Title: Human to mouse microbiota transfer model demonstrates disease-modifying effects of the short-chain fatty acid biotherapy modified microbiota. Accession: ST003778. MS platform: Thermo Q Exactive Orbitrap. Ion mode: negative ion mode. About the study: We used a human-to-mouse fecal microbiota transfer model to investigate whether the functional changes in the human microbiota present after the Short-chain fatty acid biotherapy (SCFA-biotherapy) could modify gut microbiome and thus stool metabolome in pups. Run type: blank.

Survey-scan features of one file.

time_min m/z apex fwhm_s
13.33 568.8135 1.1e5 28
13.33 196.9354 9.7e4 123
13.33 390.3722 7.5e4 21
13.33 947.6743 5.6e4 61
13.33 818.7063 5.4e4 14
13.33 443.8522 5.2e4 15
13.33 1030.6374 5.0e4 7
13.33 780.0650 4.7e4 9
13.33 248.8947 4.5e4 30
13.33 279.2168 3.9e4 21
13.33 197.0453 3.6e4 5
13.33 114.9015 3.5e4 7
13.35 894.6964 9.2e4 34
13.35 765.4056 7.2e4 13
13.35 154.0508 4.9e4 20
13.35 122.0853 4.3e4 18
13.35 125.0353 4.1e4 12
13.37 651.7744 9.4e4 59
13.37 864.7088 8.2e4 12
13.37 687.4318 5.6e4 8
13.37 755.7633 4.4e4 5
13.38 674.7825 1.1e5 38
13.38 732.0903 5.9e4 14
13.38 863.6993 5.5e4 43
13.38 961.6769 5.1e4 8
13.38 613.2968 4.9e4 12
13.38 817.3916 4.8e4 9
13.38 91.0219 3.5e4 14
13.40 515.8283 1.4e5 52
13.40 716.7538 8.6e4 43
13.40 874.6956 7.7e4 38
13.40 689.4379 7.6e4 11
13.40 754.0789 6.7e4 16
13.40 711.4283 6.6e4 62
13.40 251.9192 4.4e4 16
13.40 206.9599 4.3e4 9
13.40 655.2840 4.0e4 15
13.41 970.6779 8.0e4 44
13.41 167.9314 4.1e4 13
13.41 278.2203 3.5e4 6
